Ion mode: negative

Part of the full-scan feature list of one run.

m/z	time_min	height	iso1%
102.950	12.74	2.5e1	-
174.863	12.74	1.2e1	-
368.966	12.74	6.5e0	-
831.496	12.74	1.6e1	-
162.980	12.74	1.0e1	-
707.468	12.76	3.1e1	-
114.939	12.76	2.1e1	-
187.981	12.76	6.5e0	-
486.291	12.77	2.3e1	-
200.859	12.77	1.3e1	-
146.939	12.78	1.1e1	-
144.928	12.79	3.1e1	-
199.849	12.79	1.4e1	-
279.167	12.79	6.1e0	-
206.978	12.79	1.9e1	-
178.977	12.79	7.1e0	-
401.803	12.79	4.1e0	-
272.791	12.80	1.4e1	-
142.944	12.81	7.8e0	-
816.489	12.82	2.8e1	-
741.462	12.82	1.7e1	-
171.932	12.82	1.0e1	-
425.094	12.82	4.1e0	-
128.937	12.83	7.1e0	-
815.504	12.84	4.4e1	-
743.475	12.84	1.5e1	-
174.867	12.84	1.3e1	-
311.165	12.85	3.9e1	-
146.932	12.87	8.7e0	-
183.861	12.87	6.1e0	-
137.010	12.88	3.6e1	-
311.172	12.88	3.4e1	-
216.858	12.88	1.2e1	-
112.986	12.88	1.1e1	-
200.860	12.89	1.6e1	-
705.445	12.89	9.1e0	-
104.927	12.89	7.1e0	-
707.456	12.90	2.6e1	-
145.931	12.90	1.6e1	-
127.936	12.90	7.1e0	-
126.933	12.91	9.1e0	-
816.491	12.92	2.3e1	-
110.949	12.92	5.1e0	-
125.930	12.93	3.2e1	-
114.935	12.93	1.9e1	-
162.982	12.93	1.1e1	-
162.987	12.94	8.1e0	-
134.896	12.95	1.5e1	-
708.462	12.95	1.3e1	-
172.867	12.95	1.2e1	-
686.487	12.95	1.1e1	-
118.906	12.95	5.1e0	-
144.925	12.96	3.9e1	-
685.476	12.96	1.6e1	-
101.934	12.96	1.4e1	-
216.854	12.96	1.1e1	-
838.495	12.97	1.4e1	-
103.921	12.97	1.1e1	-
217.871	12.97	8.7e0	-
118.933	12.98	1.5e1	-
263.169	12.98	8.1e0	-
154.942	12.98	6.1e0	-
818.479	12.98	5.1e0	-
789.442	12.98	5.1e0	-
102.947	12.99	2.2e1	-
145.931	13.00	1.1e1	-
816.506	13.01	2.4e1	-
142.934	13.01	1.1e1	-
199.853	13.01	2.2e1	-
113.930	13.01	1.0e1	-
134.989	13.01	8.6e0	-
168.991	13.01	5.1e0	-
114.938	13.02	2.6e1	-
102.951	13.02	1.9e1	-
136.896	13.03	9.1e0	-
123.902	13.03	4.6e0	-
815.498	13.04	4.4e1	-
134.897	13.06	2.0e1	-
713.188	13.06	1.2e1	-
755.446	13.06	6.1e0	-
137.012	13.07	2.5e1	-
118.996	13.08	8.8e0	-
187.985	13.08	8.1e0	-
174.871	13.09	2.9e1	-
299.259	13.09	2.5e1	-
708.482	13.09	1.4e1	-
167.872	13.10	5.0e0	-
311.175	13.12	2.4e1	-
134.991	13.12	7.9e0	-
368.974	13.12	5.1e0	-
481.273	13.13	7.1e0	-
270.867	13.14	9.1e0	-
104.931	13.14	7.1e0	-
123.905	13.14	7.1e0	-
815.492	13.16	5.9e1	-
263.167	13.16	1.3e1	-
176.862	13.16	8.1e0	-
154.940	13.16	7.1e0	-
144.924	13.17	4.1e1	-
707.472	13.17	3.3e1	-
